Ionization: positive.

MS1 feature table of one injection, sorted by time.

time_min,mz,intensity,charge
16.01,521.496,2.2e1,-
16.02,590.563,5.2e1,-
16.02,692.716,2.7e1,-
16.02,523.491,2.5e1,-
16.02,631.603,2.3e1,-
16.02,250.183,1.4e1,-
16.02,644.615,4.0e1,-
16.02,605.587,3.7e1,-
16.02,635.633,3.3e1,-
16.02,223.993,3.2e1,-
16.02,589.553,2.6e1,-
16.02,615.569,2.2e1,-
16.02,679.694,1.5e1,-
16.02,716.691,1.4e1,-
16.02,685.655,1.2e1,-
16.03,658.626,4.2e1,-
16.03,312.319,3.2e1,-
16.03,633.630,3.2e1,-
16.03,628.582,2.9e1,-
16.03,702.704,2.3e1,-
16.03,698.652,2.2e1,-
16.03,542.587,2.0e1,-
16.03,703.679,1.6e1,-
16.03,511.507,1.5e1,-
16.03,341.263,1.3e1,-
16.03,719.717,1.2e1,-
16.04,574.543,4.1e1,-
16.04,182.194,3.2e1,-
16.04,617.584,3.2e1,-
16.04,937.607,2.5e1,-
16.04,597.615,2.2e1,-
16.04,601.555,2.1e1,-
16.04,145.957,2.1e1,-
16.04,506.462,1.9e1,-
16.04,480.448,1.8e1,-
16.05,648.649,5.2e1,-
16.05,662.653,4.6e1,-
16.05,548.517,4.5e1,-
16.05,674.659,3.4e1,-
16.05,493.466,1.1e1,-
16.06,146.988,3.9e1,-
16.06,670.632,2.4e1,-
16.06,584.493,1.9e1,-
16.07,569.590,3.1e1,-
16.07,556.586,2.7e1,-
16.07,313.241,2.5e1,-
16.07,103.960,2.3e1,-
16.07,112.091,2.3e1,-
16.07,284.920,2.1e1,-
16.08,610.632,4.8e1,-
16.08,609.617,3.9e1,-
16.08,652.672,3.3e1,1
16.08,526.542,3.1e1,-
16.08,659.641,2.4e1,-
16.08,663.664,2.4e1,-
16.08,603.558,2.3e1,-
16.08,629.579,2.2e1,-
16.08,509.500,2.1e1,-
16.08,547.497,1.9e1,-
16.08,101.508,1.3e1,-
16.08,591.574,4.1e1,-
16.08,588.558,4.1e1,-
16.08,672.647,3.1e1,-
16.08,586.542,2.9e1,-
16.08,498.514,2.7e1,-
16.08,628.592,2.6e1,-
16.08,537.523,2.5e1,-
16.08,401.298,2.4e1,-
16.08,413.269,2.0e1,-
16.08,530.476,1.4e1,-
16.08,514.535,1.4e1,-
16.08,115.970,1.4e1,-
16.08,101.011,1.3e1,-
16.09,589.557,2.9e1,-
16.09,927.252,2.5e1,-
16.09,575.530,2.4e1,-
16.09,136.025,1.9e1,-
16.09,932.643,1.7e1,-
16.09,149.026,1.3e1,-
16.09,505.455,1.1e1,-
16.10,593.582,4.7e1,-
16.10,508.488,3.3e1,-
16.10,623.630,3.3e1,-
16.10,720.720,1.6e1,-
16.10,751.514,1.6e1,-
16.10,727.666,1.0e1,-
16.11,581.582,4.0e1,-
16.11,182.197,2.9e1,-
16.11,113.019,2.5e1,-
16.11,339.351,2.5e1,-
16.11,526.421,2.0e1,-
16.11,519.469,1.6e1,-
16.11,731.659,1.6e1,-
16.11,528.420,1.5e1,-
16.12,510.511,3.4e1,-
16.12,619.610,3.3e1,-
16.12,141.986,3.2e1,-
16.12,570.600,2.6e1,-
16.12,587.540,2.5e1,-
16.12,661.647,2.1e1,-
16.12,702.684,2.0e1,-
16.12,102.130,2.0e1,-
16.12,533.482,1.7e1,-
16.12,705.713,1.6e1,-
16.13,658.632,4.4e1,-
16.13,664.673,4.1e1,-
16.13,623.640,3.1e1,-
16.13,614.573,2.7e1,-
16.13,549.516,2.7e1,-
16.13,186.982,2.4e1,-
16.13,528.551,2.2e1,-
16.13,313.246,2.2e1,-
16.13,170.102,1.3e1,-
16.13,607.599,4.5e1,-
16.13,662.674,3.8e1,-
16.13,674.657,3.5e1,-
16.13,357.267,3.2e1,-
16.13,512.522,3.0e1,-
16.13,103.958,2.4e1,-
16.13,663.468,2.0e1,-
16.13,535.511,2.0e1,-
16.13,700.686,2.0e1,-
16.13,696.657,1.8e1,-
16.13,730.735,1.5e1,-
16.13,541.556,1.4e1,-
16.14,690.687,3.1e1,-
16.14,539.539,3.0e1,-
16.14,656.608,2.8e1,-
16.14,583.607,2.6e1,-
16.14,839.513,1.5e1,-
16.15,660.643,3.8e1,-
16.15,581.592,3.4e1,-
16.15,565.558,3.4e1,-
16.15,556.579,2.4e1,-
16.15,684.651,2.2e1,-
16.15,445.318,1.8e1,-
16.15,927.238,1.7e1,-
16.15,371.292,1.6e1,-
16.15,142.994,1.5e1,-
16.15,459.316,1.1e1,-
16.16,524.520,4.9e1,-
16.16,520.492,3.0e1,-
16.16,494.477,2.7e1,-
16.16,523.500,2.3e1,-
16.16,928.253,1.5e1,-
16.17,562.539,4.9e1,-
16.17,704.708,3.0e1,-
16.17,136.027,2.0e1,-
16.17,542.573,1.7e1,-
16.17,341.281,1.6e1,-
16.17,335.290,1.5e1,-
16.17,732.732,1.3e1,-
16.17,500.527,1.3e1,-
16.18,630.596,4.1e1,-
16.18,534.505,3.4e1,-
16.18,642.598,3.3e1,-
16.18,243.891,3.0e1,-
16.18,690.697,2.6e1,-
16.18,561.516,2.2e1,-
16.18,714.695,1.9e1,-
16.18,708.758,1.2e1,-
16.18,138.978,1.0e1,-
16.19,319.305,4.1e1,-
16.19,561.526,2.1e1,-
16.19,665.690,2.1e1,-
16.19,484.499,1.4e1,-
16.19,646.623,4.2e1,-
16.19,621.633,3.5e1,-
16.19,310.318,2.9e1,-
16.19,112.520,2.8e1,-
16.19,686.670,2.8e1,-
16.19,532.478,1.8e1,-
16.19,327.256,1.1e1,-
16.19,124.092,1.0e1,-
16.20,184.994,4.5e1,-
16.20,619.598,3.8e1,-
16.20,553.551,3.8e1,-
16.20,584.608,2.8e1,-
16.20,555.576,2.4e1,-
16.20,782.569,1.7e1,-
16.20,783.588,9.1e0,-
16.21,560.521,3.7e1,-
16.21,645.627,2.8e1,-
16.21,537.524,2.7e1,-
16.21,424.377,1.4e1,-
16.22,664.684,4.9e1,-
16.22,510.506,3.2e1,-
16.22,649.648,2.8e1,-
16.22,597.623,2.5e1,-
16.22,518.483,1.3e1,-
16.22,738.686,1.2e1,-
16.23,674.667,4.2e1,-
16.23,406.331,4.1e1,-
16.23,780.563,3.3e1,-
16.23,621.623,3.3e1,-
16.23,569.586,3.1e1,-
16.23,686.656,2.4e1,-
16.23,506.475,1.9e1,-
16.23,528.409,1.4e1,-
16.24,581.593,3.5e1,-
